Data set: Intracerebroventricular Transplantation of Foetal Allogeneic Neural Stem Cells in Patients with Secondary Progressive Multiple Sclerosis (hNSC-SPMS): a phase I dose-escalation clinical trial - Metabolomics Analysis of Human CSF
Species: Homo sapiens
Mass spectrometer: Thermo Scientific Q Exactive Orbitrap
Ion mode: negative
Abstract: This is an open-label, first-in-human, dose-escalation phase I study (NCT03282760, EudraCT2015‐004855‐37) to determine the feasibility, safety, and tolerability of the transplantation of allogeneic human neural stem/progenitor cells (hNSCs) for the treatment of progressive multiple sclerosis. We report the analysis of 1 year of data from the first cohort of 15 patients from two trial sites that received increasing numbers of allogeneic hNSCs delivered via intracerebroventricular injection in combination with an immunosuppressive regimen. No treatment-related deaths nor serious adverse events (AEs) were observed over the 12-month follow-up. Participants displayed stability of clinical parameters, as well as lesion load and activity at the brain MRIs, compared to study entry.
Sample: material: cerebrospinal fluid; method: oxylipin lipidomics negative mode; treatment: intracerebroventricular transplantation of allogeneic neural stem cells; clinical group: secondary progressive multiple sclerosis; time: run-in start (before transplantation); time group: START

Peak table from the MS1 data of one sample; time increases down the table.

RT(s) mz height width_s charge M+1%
36 650.867 1.6e5 2 - -
36 417.048 7.4e4 2 - -
36 485.035 6.8e4 2 - -
36 616.845 5.5e4 1 - -
36 603.909 5.0e4 1 - -
36 219.125 3.5e4 10 - -
36 794.864 2.5e5 2 - -
36 793.362 2.4e5 1 - -
36 690.879 2.4e5 2 - -
36 747.869 2.1e5 1 - -
36 332.922 1.8e5 2 - -
36 725.374 1.6e5 1 - -
36 782.364 1.1e5 1 2 77
36 173.103 9.9e4 3 - -
36 748.370 9.1e4 1 - -
36 224.031 8.7e4 6 - -
36 691.380 7.3e4 1 - -
36 553.023 7.2e4 2 - -
36 756.985 5.7e4 2 - -
36 131.081 5.4e4 3 - -
36 717.004 5.3e4 1 - -
37 378.918 2.6e5 3 - -
37 242.943 1.7e5 4 - -
37 310.931 1.5e5 1 - -
37 798.812 6.9e4 2 - -
37 322.904 1.8e5 3 - -
37 734.685 2.8e5 1 - -
38 664.700 3.0e5 1 - -
38 726.653 3.0e5 1 - -
38 724.656 3.0e5 1 - -
38 714.628 2.9e5 1 - -
38 334.852 2.8e5 2 - -
38 654.672 2.6e5 2 - -
38 544.744 2.5e5 1 - -
38 236.856 2.3e5 5 - -
38 176.900 1.9e5 2 - -
38 282.958 1.7e5 1 - -
38 728.648 1.5e5 1 - -
38 270.992 3.0e5 2 - -
38 332.855 2.6e5 2 - -
38 213.049 2.6e5 2 - -
38 292.853 2.5e5 2 - -
38 774.582 2.1e5 1 - -
38 606.651 1.9e5 1 - -
38 718.621 1.7e5 1 - -
38 350.811 1.7e5 3 - -
38 342.913 1.7e5 1 - -
38 398.875 1.6e5 1 - -
38 766.551 1.6e5 2 - -
38 164.926 1.5e5 2 - -
38 322.825 1.4e5 3 - -
38 244.964 1.3e5 2 - -
38 122.951 1.1e5 1 - -
38 644.642 2.6e5 2 - -
38 642.600 2.6e5 4 - -
38 206.908 2.6e5 4 - -
38 264.867 2.5e5 4 - -
38 266.864 2.5e5 3 - -
38 324.823 2.5e5 4 - -
38 634.613 2.3e5 5 - -
38 764.555 2.2e5 1 - -
38 264.927 2.2e5 3 - -
38 408.770 2.2e5 4 - -
38 272.929 2.2e5 5 - -
38 274.926 1.9e5 2 - -
38 478.707 1.9e5 4 - -
38 480.705 1.9e5 3 - -
38 598.620 1.7e5 2 - -
38 652.629 1.6e5 2 - -
38 488.735 1.3e5 1 - -
38 632.705 1.0e5 1 - -
39 694.570 3.1e5 3 - -
39 156.998 3.0e5 3 - -
39 120.953 2.9e5 4 - -
39 594.625 2.2e5 4 - -
39 700.559 2.1e5 2 - -
39 756.522 2.1e5 2 - -
39 208.905 1.9e5 3 - -
39 468.725 1.8e5 2 - -
39 538.663 1.8e5 2 - -
39 536.666 1.8e5 3 - -
39 294.815 1.6e5 2 - -
39 326.820 1.1e5 3 - -
39 644.597 1.1e5 2 - -
39 390.843 2.8e5 6 - -
39 143.034 2.7e5 3 - -
39 252.901 2.5e5 3 - -
39 754.526 2.3e5 3 - -
39 292.807 2.2e5 5 - -
39 599.599 2.1e5 3 - -
39 657.558 2.0e5 3 - -
39 600.597 1.7e5 2 - -
39 564.719 1.5e5 5 - -
39 412.718 1.3e5 4 - -
39 284.821 1.1e5 2 - -
39 744.498 2.9e5 5 1 51
39 269.261 2.9e5 3 - -
39 530.631 2.7e5 4 - -
39 658.556 2.7e5 3 1 61
39 634.569 2.5e5 5 - -
39 624.584 2.3e5 5 - -
39 518.652 2.2e5 5 - -
39 260.963 2.2e5 3 - -
39 215.362 2.1e5 2 - -
39 644.554 2.1e5 4 - -
39 506.760 2.1e5 5 - -
39 267.259 2.0e5 2 - -
39 271.264 2.0e5 2 - -
39 254.898 1.9e5 4 - -
39 681.525 1.8e5 4 - -
39 400.738 1.7e5 4 - -
39 711.501 1.2e5 3 - -
39 146.064 1.2e5 3 - -
40 378.893 3.1e5 7 - -
40 622.565 2.6e5 3 - -
40 434.855 2.6e5 7 - -
40 112.922 2.4e5 5 - -
40 692.527 2.3e5 4 - -
40 593.586 2.3e5 4 - -
40 748.491 2.2e5 4 - -
40 268.344 2.2e5 3 - -
40 770.461 2.2e5 3 - -
40 687.537 1.9e5 3 - -
40 258.832 1.9e5 3 - -
40 388.846 1.9e5 5 - -
40 410.720 1.7e5 3 - -
40 508.757 1.6e5 5 - -
40 592.587 1.6e5 3 - -
40 466.682 1.5e5 4 - -
40 622.677 1.5e5 2 - -
40 214.704 1.5e5 3 - -
40 596.582 2.6e5 4 1 52
40 254.838 2.4e5 4 - -
40 612.726 2.2e5 8 - -
40 626.559 2.0e5 3 - -
40 590.589 1.8e5 3 - -
40 661.529 1.7e5 2 - -
40 398.695 1.7e5 5 - -
40 110.925 2.9e5 4 - -
40 574.109 2.8e5 10 - -
40 320.935 2.8e5 8 - -
40 194.972 2.5e5 4 - -
40 648.128 2.2e5 5 - -
40 346.727 1.8e5 3 - -
40 654.518 1.8e5 4 - -
40 262.976 1.8e5 8 - -
40 226.816 1.7e5 4 - -
40 380.890 1.6e5 6 - -
40 728.643 1.6e5 7 - -
40 624.674 1.5e5 6 - -
40 110.898 1.3e5 4 - -
41 595.583 3.1e5 4 - -
41 672.514 3.1e5 4 - -
41 632.528 2.9e5 4 - -
41 376.896 2.9e5 6 - -
41 318.937 2.7e5 7 - -
41 597.557 2.5e5 4 - -
41 690.485 2.5e5 4 - -
41 514.613 2.5e5 4 - -
41 316.791 2.3e5 5 - -
41 260.979 2.3e5 6 - -
41 708.482 2.3e5 6 - -
41 340.736 2.2e5 5 - -
41 314.794 2.2e5 4 - -
41 670.685 2.1e5 7 - -
41 472.673 2.1e5 4 - -
41 392.706 1.8e5 4 - -
41 682.523 1.7e5 3 - -
41 624.736 1.6e5 4 - -
41 771.458 1.4e5 3 - -
41 183.947 1.4e5 3 - -
41 653.519 1.4e5 3 - -
41 638.518 3.0e5 5 - -
41 496.808 3.0e5 7 - -
41 456.654 2.9e5 4 - -
41 464.642 2.7e5 4 - -
41 612.649 2.7e5 5 - -
41 256.835 2.6e5 4 - -
41 683.520 2.1e5 4 - -
41 598.556 2.1e5 5 - -
41 108.901 2.1e5 4 - -
41 423.074 1.9e5 10 - -
41 741.481 1.9e5 4 - -
41 651.546 1.9e5 3 - -
41 248.803 1.8e5 5 - -
41 688.489 1.7e5 4 - -
41 730.563 1.5e5 4 - -
41 185.981 1.5e5 6 - -
41 754.435 1.4e5 6 - -
41 224.819 1.3e5 3 - -
41 572.571 3.1e5 4 - -
41 556.687 3.1e5 5 - -
41 614.646 3.1e5 5 - -
41 246.806 2.8e5 4 - -
41 492.813 2.4e5 7 - -
41 645.532 2.4e5 3 - -
41 599.555 2.3e5 4 - -
41 404.686 2.3e5 4 - -
41 144.954 2.2e5 4 - -
41 304.765 2.0e5 4 - -
